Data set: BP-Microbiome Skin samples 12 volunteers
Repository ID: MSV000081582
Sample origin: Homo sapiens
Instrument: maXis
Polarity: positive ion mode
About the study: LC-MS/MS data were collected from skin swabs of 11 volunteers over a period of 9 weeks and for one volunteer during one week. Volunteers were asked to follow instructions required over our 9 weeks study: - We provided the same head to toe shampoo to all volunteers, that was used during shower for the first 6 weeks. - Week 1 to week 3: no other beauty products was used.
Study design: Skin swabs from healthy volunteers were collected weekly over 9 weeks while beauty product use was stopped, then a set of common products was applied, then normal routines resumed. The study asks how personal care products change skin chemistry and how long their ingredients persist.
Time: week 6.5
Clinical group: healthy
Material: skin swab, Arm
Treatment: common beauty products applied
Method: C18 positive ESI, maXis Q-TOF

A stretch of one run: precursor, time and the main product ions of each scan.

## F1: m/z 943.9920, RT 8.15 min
productMz:134.106; intensity:227
productMz:163.108; intensity:268
productMz:307.188; intensity:252
productMz:341.169; intensity:227
productMz:407.336; intensity:232
productMz:417.713; intensity:391
productMz:419.214; intensity:278
productMz:487.319; intensity:247
productMz:494.370; intensity:242
productMz:608.656; intensity:247
productMz:751.023; intensity:227
productMz:873.037; intensity:258
productMz:889.544; intensity:242
productMz:943.985; intensity:999

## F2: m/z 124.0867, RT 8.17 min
productMz:105.956; intensity:644
productMz:124.086; intensity:999

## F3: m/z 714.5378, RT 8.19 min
productMz:90.061; intensity:295
productMz:133.088; intensity:437
productMz:226.957; intensity:363
productMz:280.888; intensity:295
productMz:294.210; intensity:358
productMz:296.232; intensity:380
productMz:299.281; intensity:369
productMz:330.762; intensity:324
productMz:330.885; intensity:284
productMz:374.727; intensity:431
productMz:439.487; intensity:340
productMz:504.923; intensity:307
productMz:575.271; intensity:386
productMz:714.528; intensity:999

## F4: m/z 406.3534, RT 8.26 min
productMz:81.068; intensity:173
productMz:87.043; intensity:999
productMz:88.046; intensity:225
productMz:128.151; intensity:217
productMz:137.129; intensity:181
productMz:147.122; intensity:280
productMz:151.095; intensity:195
productMz:175.152; intensity:217
productMz:193.105; intensity:343
productMz:286.857; intensity:210
productMz:387.241; intensity:199
productMz:389.331; intensity:354
productMz:391.349; intensity:229
productMz:406.355; intensity:295

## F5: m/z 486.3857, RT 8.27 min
productMz:115.115; intensity:696
productMz:173.159; intensity:784
productMz:185.013; intensity:683
productMz:187.131; intensity:519
productMz:214.149; intensity:860
productMz:215.148; intensity:632
productMz:261.170; intensity:645
productMz:295.090; intensity:519
productMz:347.269; intensity:860
productMz:352.908; intensity:582
productMz:409.349; intensity:531
productMz:469.118; intensity:696
productMz:480.406; intensity:519
productMz:486.383; intensity:999

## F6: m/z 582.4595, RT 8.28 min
productMz:133.087; intensity:244
productMz:153.086; intensity:229
productMz:177.113; intensity:393
productMz:184.886; intensity:252
productMz:286.033; intensity:259
productMz:297.321; intensity:217
productMz:453.348; intensity:225
productMz:483.369; intensity:263
productMz:517.143; intensity:221
productMz:527.059; intensity:278
productMz:537.438; intensity:317
productMz:563.272; intensity:229
productMz:580.395; intensity:294
productMz:582.458; intensity:999

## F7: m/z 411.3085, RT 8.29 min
productMz:81.018; intensity:251
productMz:140.071; intensity:235
productMz:157.179; intensity:224
productMz:166.901; intensity:218
productMz:189.125; intensity:251
productMz:192.213; intensity:344
productMz:201.026; intensity:224
productMz:205.194; intensity:235
productMz:226.951; intensity:229
productMz:269.137; intensity:240
productMz:280.872; intensity:273
productMz:300.921; intensity:273
productMz:392.351; intensity:279
productMz:411.309; intensity:999

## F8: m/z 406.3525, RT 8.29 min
productMz:87.045; intensity:999
productMz:111.079; intensity:400
productMz:113.152; intensity:425
productMz:145.830; intensity:599
productMz:168.043; intensity:358
productMz:193.107; intensity:733
productMz:195.126; intensity:441
productMz:239.089; intensity:366
productMz:268.960; intensity:341
productMz:321.169; intensity:508
productMz:332.073; intensity:524
productMz:387.358; intensity:433
productMz:389.320; intensity:974
productMz:390.321; intensity:516

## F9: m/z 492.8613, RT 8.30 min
productMz:115.111; intensity:957
productMz:116.115; intensity:551
productMz:117.090; intensity:699
productMz:173.152; intensity:925
productMz:175.131; intensity:364
productMz:185.137; intensity:470
productMz:214.156; intensity:999
productMz:231.197; intensity:339
productMz:232.199; intensity:293
productMz:233.178; intensity:462
productMz:243.180; intensity:342
productMz:249.218; intensity:290
productMz:301.223; intensity:275
productMz:482.871; intensity:290

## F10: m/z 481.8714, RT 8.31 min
productMz:101.096; intensity:217
productMz:115.113; intensity:656
productMz:117.091; intensity:400
productMz:173.153; intensity:999
productMz:175.136; intensity:416
productMz:185.140; intensity:236
productMz:209.191; intensity:248
productMz:231.201; intensity:259
productMz:232.186; intensity:362
productMz:233.173; intensity:282
productMz:252.202; intensity:252
productMz:291.217; intensity:225
productMz:303.922; intensity:229
productMz:366.355; intensity:233

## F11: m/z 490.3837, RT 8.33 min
productMz:101.097; intensity:322
productMz:115.110; intensity:838
productMz:117.092; intensity:571
productMz:173.152; intensity:999
productMz:174.156; intensity:498
productMz:175.129; intensity:563
productMz:203.171; intensity:282
productMz:214.155; intensity:311
productMz:231.197; intensity:271
productMz:243.179; intensity:761
productMz:301.214; intensity:468
productMz:327.761; intensity:340
productMz:429.286; intensity:410
productMz:463.357; intensity:274

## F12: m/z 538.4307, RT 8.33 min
productMz:115.108; intensity:389
productMz:175.041; intensity:302
productMz:179.092; intensity:324
productMz:221.140; intensity:297
productMz:254.144; intensity:346
productMz:299.285; intensity:308
productMz:358.761; intensity:367
productMz:421.831; intensity:313
productMz:425.263; intensity:292
productMz:518.893; intensity:330
productMz:519.496; intensity:302
productMz:529.688; intensity:313
productMz:530.354; intensity:319
productMz:538.435; intensity:999

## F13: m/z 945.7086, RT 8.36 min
productMz:101.091; intensity:559
productMz:115.111; intensity:535
productMz:173.184; intensity:606
productMz:175.131; intensity:456
productMz:195.148; intensity:527
productMz:231.196; intensity:598
productMz:316.869; intensity:496
productMz:492.383; intensity:496
productMz:526.793; intensity:456
productMz:810.520; intensity:488
productMz:813.936; intensity:448
productMz:829.739; intensity:448
productMz:860.600; intensity:582
productMz:943.985; intensity:999

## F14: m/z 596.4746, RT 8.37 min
productMz:87.042; intensity:155
productMz:99.116; intensity:169
productMz:113.133; intensity:125
productMz:132.108; intensity:132
productMz:175.036; intensity:120
productMz:204.153; intensity:155
productMz:231.054; intensity:157
productMz:284.817; intensity:146
productMz:435.914; intensity:150
productMz:474.831; intensity:134
productMz:537.414; intensity:146
productMz:550.633; intensity:127
productMz:579.441; intensity:212
productMz:596.474; intensity:999

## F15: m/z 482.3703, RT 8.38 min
productMz:155.100; intensity:592
productMz:173.074; intensity:617
productMz:173.158; intensity:580
productMz:199.131; intensity:999
productMz:202.990; intensity:555
productMz:272.204; intensity:666
productMz:284.817; intensity:764
productMz:290.014; intensity:949
productMz:315.275; intensity:555
productMz:350.809; intensity:691
productMz:352.277; intensity:580
productMz:463.362; intensity:617
productMz:479.355; intensity:678
productMz:480.423; intensity:641

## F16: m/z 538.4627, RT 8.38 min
productMz:133.083; intensity:383
productMz:143.080; intensity:356
productMz:146.094; intensity:459
productMz:253.877; intensity:410
productMz:284.193; intensity:424
productMz:354.815; intensity:370
productMz:428.035; intensity:363
productMz:442.446; intensity:363
productMz:489.353; intensity:390
productMz:493.411; intensity:486
productMz:518.689; intensity:999
productMz:521.439; intensity:766
productMz:521.528; intensity:397
productMz:522.446; intensity:438

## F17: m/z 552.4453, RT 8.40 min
productMz:85.105; intensity:148
productMz:87.044; intensity:282
productMz:88.048; intensity:225
productMz:97.098; intensity:143
productMz:135.118; intensity:127
productMz:147.088; intensity:143
productMz:211.242; intensity:129
productMz:325.189; intensity:160
productMz:373.754; intensity:153
productMz:401.810; intensity:131
productMz:462.788; intensity:189
productMz:528.117; intensity:131
productMz:537.506; intensity:160
productMz:552.446; intensity:999

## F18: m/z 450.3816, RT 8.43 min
productMz:100.118; intensity:380
productMz:127.145; intensity:330
productMz:133.083; intensity:438
productMz:141.075; intensity:421
productMz:185.113; intensity:405
productMz:195.121; intensity:999
productMz:201.161; intensity:421
productMz:226.945; intensity:339
productMz:260.926; intensity:347
productMz:284.817; intensity:405
productMz:346.795; intensity:347
productMz:357.317; intensity:421
productMz:405.357; intensity:793
productMz:435.363; intensity:793

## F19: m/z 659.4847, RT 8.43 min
productMz:89.058; intensity:778
productMz:133.083; intensity:999
productMz:134.087; intensity:442
productMz:146.091; intensity:478
productMz:161.116; intensity:549
productMz:166.089; intensity:464
productMz:178.113; intensity:478
productMz:354.216; intensity:457
productMz:378.291; intensity:428
productMz:510.886; intensity:557
productMz:648.970; intensity:428
productMz:651.470; intensity:442
productMz:653.455; intensity:571
productMz:659.478; intensity:428

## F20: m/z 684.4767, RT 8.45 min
productMz:114.134; intensity:317
productMz:123.082; intensity:489
productMz:133.086; intensity:853
productMz:177.111; intensity:506
productMz:227.130; intensity:476
productMz:377.215; intensity:382
productMz:385.252; intensity:330
productMz:664.454; intensity:334
productMz:672.994; intensity:420
productMz:673.496; intensity:369
productMz:681.495; intensity:999
productMz:681.997; intensity:523
productMz:682.494; intensity:510
productMz:684.473; intensity:446

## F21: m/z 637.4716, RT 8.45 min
productMz:89.056; intensity:157
productMz:133.087; intensity:244
productMz:134.088; intensity:219
productMz:144.080; intensity:170
productMz:177.114; intensity:239
productMz:215.133; intensity:177
productMz:329.242; intensity:382
productMz:348.203; intensity:161
productMz:628.958; intensity:313
productMz:629.454; intensity:315
productMz:631.428; intensity:154
productMz:635.448; intensity:191
productMz:635.496; intensity:196
productMz:637.469; intensity:999

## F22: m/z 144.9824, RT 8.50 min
productMz:103.957; intensity:654
productMz:104.043; intensity:654
productMz:110.011; intensity:476
productMz:121.966; intensity:999
productMz:131.963; intensity:654

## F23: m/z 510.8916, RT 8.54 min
productMz:76.080; intensity:268
productMz:89.071; intensity:271
productMz:101.093; intensity:261
productMz:101.111; intensity:282
productMz:115.112; intensity:597
productMz:117.091; intensity:999
productMz:173.153; intensity:908
productMz:175.135; intensity:739
productMz:231.192; intensity:492
productMz:233.173; intensity:767
productMz:290.234; intensity:286
productMz:291.218; intensity:275
productMz:348.285; intensity:348
productMz:424.336; intensity:290

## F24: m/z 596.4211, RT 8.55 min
productMz:111.119; intensity:507
productMz:169.194; intensity:484
productMz:221.140; intensity:999
productMz:286.248; intensity:595
productMz:296.324; intensity:523
productMz:314.241; intensity:579
productMz:322.970; intensity:555
productMz:462.266; intensity:516
productMz:480.405; intensity:507
productMz:495.334; intensity:507
productMz:584.919; intensity:579
productMz:585.922; intensity:682
productMz:587.424; intensity:571
productMz:588.921; intensity:531

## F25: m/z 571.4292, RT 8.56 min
productMz:87.048; intensity:246
productMz:111.075; intensity:215
productMz:133.087; intensity:467
productMz:177.112; intensity:532
productMz:221.143; intensity:283
productMz:243.149; intensity:350
productMz:249.912; intensity:234
productMz:283.175; intensity:353
productMz:436.775; intensity:292
productMz:436.824; intensity:221
productMz:439.249; intensity:326
productMz:562.916; intensity:722
productMz:565.896; intensity:363
productMz:571.431; intensity:999

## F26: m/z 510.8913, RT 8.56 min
productMz:101.100; intensity:353
productMz:115.110; intensity:895
productMz:151.093; intensity:321
productMz:173.153; intensity:999
productMz:175.132; intensity:425
productMz:185.139; intensity:488
productMz:214.156; intensity:656
productMz:231.199; intensity:398
productMz:233.181; intensity:560
productMz:243.176; intensity:316
productMz:289.260; intensity:344
productMz:387.272; intensity:312
productMz:490.858; intensity:303
productMz:509.384; intensity:515

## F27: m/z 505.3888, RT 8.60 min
productMz:89.060; intensity:642
productMz:124.080; intensity:289
productMz:133.085; intensity:969
productMz:177.112; intensity:592
productMz:188.106; intensity:311
productMz:221.137; intensity:437
productMz:341.347; intensity:402
productMz:362.224; intensity:695
productMz:373.211; intensity:929
productMz:496.874; intensity:999
productMz:497.379; intensity:751
productMz:497.879; intensity:296
productMz:499.358; intensity:462
productMz:505.390; intensity:316

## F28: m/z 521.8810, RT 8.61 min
productMz:115.076; intensity:400
productMz:115.112; intensity:846
productMz:133.085; intensity:406
productMz:173.154; intensity:999
productMz:175.130; intensity:440
productMz:177.120; intensity:506
productMz:203.165; intensity:446
productMz:212.175; intensity:426
productMz:214.151; intensity:413
productMz:381.329; intensity:420
productMz:394.729; intensity:413
productMz:415.258; intensity:420
productMz:505.325; intensity:413
productMz:519.396; intensity:506

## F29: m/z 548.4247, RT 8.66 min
productMz:115.111; intensity:999
productMz:133.085; intensity:354
productMz:159.142; intensity:354
productMz:162.913; intensity:330
productMz:173.158; intensity:621
productMz:231.196; intensity:464
productMz:269.722; intensity:430
productMz:272.201; intensity:335
productMz:289.232; intensity:411
productMz:298.343; intensity:521
productMz:413.262; intensity:421
productMz:502.430; intensity:325
productMz:540.922; intensity:325
productMz:546.392; intensity:368

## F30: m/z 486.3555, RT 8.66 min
productMz:89.058; intensity:999
productMz:109.102; intensity:448
productMz:117.088; intensity:591
productMz:133.058; intensity:471
productMz:133.083; intensity:496
productMz:210.121; intensity:887
productMz:336.270; intensity:536
productMz:351.204; intensity:616
productMz:351.695; intensity:512
productMz:375.205; intensity:512
productMz:468.395; intensity:471
productMz:475.373; intensity:503
productMz:477.339; intensity:823
productMz:483.469; intensity:527

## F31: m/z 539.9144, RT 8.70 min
productMz:101.096; intensity:339
productMz:108.086; intensity:152
productMz:115.112; intensity:757
productMz:117.092; intensity:321
productMz:166.126; intensity:140
productMz:173.152; intensity:999
productMz:175.137; intensity:258
productMz:185.143; intensity:264
productMz:214.150; intensity:133
productMz:232.200; intensity:142
productMz:233.177; intensity:268
productMz:310.847; intensity:139
productMz:424.326; intensity:148
productMz:429.282; intensity:158

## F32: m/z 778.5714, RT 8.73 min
productMz:97.065; intensity:56
productMz:133.084; intensity:122
productMz:179.120; intensity:84
productMz:255.159; intensity:59
productMz:523.104; intensity:55
productMz:540.682; intensity:56
productMz:549.449; intensity:61
productMz:576.383; intensity:75
productMz:668.568; intensity:56
productMz:739.507; intensity:57
productMz:765.568; intensity:57
productMz:774.608; intensity:88
productMz:775.624; intensity:66
productMz:778.571; intensity:999

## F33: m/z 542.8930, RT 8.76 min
productMz:81.030; intensity:463
productMz:101.096; intensity:228
productMz:115.112; intensity:560
productMz:117.090; intensity:393
productMz:173.156; intensity:999
productMz:175.138; intensity:265
productMz:185.137; intensity:603
productMz:231.197; intensity:585
productMz:233.176; intensity:509
productMz:249.207; intensity:405
productMz:291.247; intensity:247
productMz:301.207; intensity:231
productMz:427.303; intensity:442
productMz:429.278; intensity:256

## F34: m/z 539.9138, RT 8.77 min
productMz:80.062; intensity:211
productMz:115.110; intensity:648
productMz:116.111; intensity:409
productMz:117.091; intensity:999
productMz:117.117; intensity:227
productMz:173.154; intensity:393
productMz:185.133; intensity:364
productMz:186.143; intensity:195
productMz:214.157; intensity:219
productMz:231.195; intensity:337
productMz:233.177; intensity:635
productMz:290.258; intensity:208
productMz:292.283; intensity:192
productMz:327.763; intensity:208

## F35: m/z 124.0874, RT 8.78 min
productMz:93.124; intensity:362
productMz:124.087; intensity:999

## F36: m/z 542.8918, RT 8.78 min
productMz:81.030; intensity:632
productMz:115.115; intensity:598
productMz:117.091; intensity:999
productMz:122.059; intensity:529
productMz:157.144; intensity:512
productMz:159.137; intensity:768
productMz:173.113; intensity:580
productMz:173.154; intensity:811
productMz:175.139; intensity:623
productMz:214.155; intensity:879
productMz:263.053; intensity:683
productMz:348.916; intensity:563
productMz:487.319; intensity:529
productMz:523.379; intensity:606

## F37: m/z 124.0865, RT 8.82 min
productMz:123.090; intensity:156
productMz:123.113; intensity:159
productMz:123.928; intensity:128
productMz:123.961; intensity:112
productMz:124.086; intensity:999

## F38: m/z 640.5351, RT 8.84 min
productMz:117.092; intensity:614
productMz:131.086; intensity:647
productMz:173.158; intensity:516
productMz:185.138; intensity:631
productMz:228.205; intensity:581
productMz:233.173; intensity:516
productMz:317.227; intensity:655
productMz:361.240; intensity:581
productMz:429.373; intensity:549
productMz:505.344; intensity:532
productMz:549.542; intensity:540
productMz:623.503; intensity:704
productMz:624.512; intensity:761
productMz:640.542; intensity:999

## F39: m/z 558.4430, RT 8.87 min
productMz:103.074; intensity:149
productMz:115.108; intensity:188
productMz:117.096; intensity:161
productMz:128.151; intensity:158
productMz:155.070; intensity:183
productMz:173.155; intensity:149
productMz:184.892; intensity:144
productMz:242.129; intensity:183
productMz:252.179; intensity:147
productMz:279.208; intensity:194
productMz:334.184; intensity:161
productMz:350.983; intensity:161
productMz:504.048; intensity:161
productMz:558.440; intensity:999

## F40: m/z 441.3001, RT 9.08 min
productMz:80.948; intensity:131
productMz:90.980; intensity:141
productMz:107.960; intensity:158
productMz:132.090; intensity:175
productMz:168.038; intensity:155
productMz:199.173; intensity:141
productMz:208.918; intensity:153
productMz:240.045; intensity:136
productMz:295.094; intensity:128
productMz:337.824; intensity:126
productMz:352.680; intensity:138
productMz:405.837; intensity:131
productMz:407.360; intensity:138
productMz:441.298; intensity:999

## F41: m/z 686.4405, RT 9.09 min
productMz:101.097; intensity:372
productMz:161.099; intensity:642
productMz:185.945; intensity:357
productMz:284.810; intensity:365
productMz:344.780; intensity:379
productMz:378.056; intensity:365
productMz:403.226; intensity:474
productMz:431.067; intensity:445
productMz:482.329; intensity:540
productMz:502.826; intensity:510
productMz:608.931; intensity:372
productMz:609.392; intensity:365
productMz:683.417; intensity:357
productMz:686.435; intensity:999

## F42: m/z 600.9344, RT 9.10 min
productMz:81.035; intensity:157
productMz:99.081; intensity:186
productMz:101.094; intensity:184
productMz:115.113; intensity:370
productMz:117.090; intensity:502
productMz:173.154; intensity:999
productMz:175.132; intensity:202
productMz:214.154; intensity:267
productMz:233.174; intensity:182
productMz:234.173; intensity:184
productMz:243.177; intensity:238
productMz:270.217; intensity:177
productMz:371.240; intensity:211
productMz:429.281; intensity:163

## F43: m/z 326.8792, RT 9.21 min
productMz:90.974; intensity:293
productMz:158.963; intensity:999
productMz:176.861; intensity:344
productMz:184.892; intensity:242
productMz:190.900; intensity:325
productMz:192.872; intensity:350
productMz:210.908; intensity:261
productMz:233.904; intensity:267
productMz:256.972; intensity:229
productMz:258.897; intensity:407
productMz:258.926; intensity:305
productMz:279.910; intensity:274
productMz:281.892; intensity:293
productMz:310.847; intensity:255

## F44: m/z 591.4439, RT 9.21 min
productMz:115.109; intensity:999
productMz:117.088; intensity:528
productMz:173.151; intensity:460
productMz:175.137; intensity:409
productMz:184.892; intensity:369
productMz:233.176; intensity:375
productMz:236.214; intensity:380
productMz:259.019; intensity:403
productMz:284.813; intensity:573
productMz:410.790; intensity:437
productMz:414.772; intensity:403
productMz:588.418; intensity:477
productMz:589.375; intensity:397
productMz:591.443; intensity:556

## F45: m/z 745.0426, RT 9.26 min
productMz:108.088; intensity:896
productMz:117.089; intensity:962
productMz:137.107; intensity:500
productMz:175.130; intensity:999
productMz:186.123; intensity:658
productMz:233.173; intensity:505
productMz:302.903; intensity:585
productMz:319.343; intensity:469
productMz:347.772; intensity:463
productMz:367.272; intensity:469
productMz:394.775; intensity:475
productMz:431.306; intensity:481
productMz:505.337; intensity:585
productMz:622.424; intensity:512

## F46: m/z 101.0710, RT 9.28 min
productMz:77.492; intensity:680
productMz:101.071; intensity:999

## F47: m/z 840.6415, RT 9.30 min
productMz:117.085; intensity:55
productMz:199.167; intensity:56
productMz:214.134; intensity:55
productMz:227.161; intensity:57
productMz:227.201; intensity:999
productMz:228.203; intensity:173
productMz:268.823; intensity:63
productMz:297.678; intensity:64
productMz:343.077; intensity:54
productMz:362.268; intensity:59
productMz:424.448; intensity:53
productMz:445.727; intensity:68
productMz:838.651; intensity:71
productMz:840.640; intensity:354

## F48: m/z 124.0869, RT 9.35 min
productMz:105.949; intensity:40
productMz:124.087; intensity:999

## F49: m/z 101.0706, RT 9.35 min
productMz:100.079; intensity:439
productMz:101.071; intensity:999
productMz:101.089; intensity:634
productMz:101.209; intensity:211

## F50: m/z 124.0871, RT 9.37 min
productMz:123.051; intensity:126
productMz:123.095; intensity:78
productMz:123.977; intensity:106
productMz:124.037; intensity:106
productMz:124.086; intensity:999

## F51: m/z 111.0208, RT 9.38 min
productMz:92.951; intensity:999

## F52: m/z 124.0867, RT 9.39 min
productMz:121.912; intensity:89
productMz:124.087; intensity:999

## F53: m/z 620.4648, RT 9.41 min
productMz:90.972; intensity:377
productMz:115.113; intensity:358
productMz:117.094; intensity:735
productMz:155.177; intensity:465
productMz:157.119; intensity:364
productMz:173.171; intensity:364
productMz:232.119; intensity:452
productMz:272.197; intensity:364
productMz:290.229; intensity:402
productMz:299.746; intensity:440
productMz:327.768; intensity:408
productMz:617.439; intensity:364
productMz:618.414; intensity:390
productMz:620.461; intensity:999

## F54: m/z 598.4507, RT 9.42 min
productMz:115.078; intensity:782
productMz:115.110; intensity:833
productMz:133.082; intensity:999
productMz:140.073; intensity:986
productMz:149.132; intensity:692
productMz:189.899; intensity:756
productMz:272.197; intensity:705
productMz:296.868; intensity:794
productMz:328.351; intensity:756
productMz:342.293; intensity:705
productMz:351.673; intensity:935
productMz:460.789; intensity:705
productMz:583.377; intensity:730
productMz:596.481; intensity:897

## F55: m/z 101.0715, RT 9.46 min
productMz:101.069; intensity:999

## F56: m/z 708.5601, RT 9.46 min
productMz:141.879; intensity:210
productMz:200.947; intensity:269
productMz:227.201; intensity:999
productMz:241.220; intensity:206
productMz:255.234; intensity:416
productMz:256.236; intensity:328
productMz:276.028; intensity:200
productMz:282.814; intensity:193
productMz:283.264; intensity:373
productMz:302.830; intensity:187
productMz:502.714; intensity:193
productMz:657.485; intensity:200
productMz:705.967; intensity:190
productMz:706.604; intensity:360

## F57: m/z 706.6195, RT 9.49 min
productMz:255.233; intensity:629
productMz:257.893; intensity:241
productMz:269.252; intensity:237
productMz:283.260; intensity:937
productMz:284.256; intensity:250
productMz:284.813; intensity:354
productMz:320.873; intensity:258
productMz:471.344; intensity:254
productMz:525.853; intensity:246
productMz:569.649; intensity:237
productMz:600.425; intensity:283
productMz:669.461; intensity:558
productMz:669.964; intensity:395
productMz:706.624; intensity:999

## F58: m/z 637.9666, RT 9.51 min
productMz:115.112; intensity:914
productMz:117.091; intensity:762
productMz:173.156; intensity:547
productMz:214.156; intensity:773
productMz:231.200; intensity:469
productMz:243.179; intensity:880
productMz:301.725; intensity:502
productMz:307.247; intensity:519
productMz:371.241; intensity:643
productMz:447.298; intensity:514
productMz:627.476; intensity:469
productMz:629.458; intensity:531
productMz:629.938; intensity:502
productMz:637.961; intensity:999

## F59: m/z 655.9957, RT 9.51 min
productMz:115.111; intensity:374
productMz:117.090; intensity:418
productMz:118.098; intensity:255
productMz:157.020; intensity:259
productMz:173.156; intensity:999
productMz:174.162; intensity:259
productMz:175.136; intensity:255
productMz:216.936; intensity:302
productMz:226.957; intensity:287
productMz:301.214; intensity:295
productMz:347.277; intensity:310
productMz:407.304; intensity:267
productMz:599.446; intensity:275
productMz:653.190; intensity:263

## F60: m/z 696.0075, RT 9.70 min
productMz:101.096; intensity:587
productMz:115.111; intensity:691
productMz:117.091; intensity:507
productMz:173.150; intensity:516
productMz:231.195; intensity:329
productMz:233.174; intensity:244
productMz:243.178; intensity:705
productMz:272.194; intensity:282
productMz:298.741; intensity:310
productMz:301.222; intensity:256
productMz:362.923; intensity:268
productMz:693.527; intensity:549
productMz:694.034; intensity:466
productMz:696.004; intensity:999
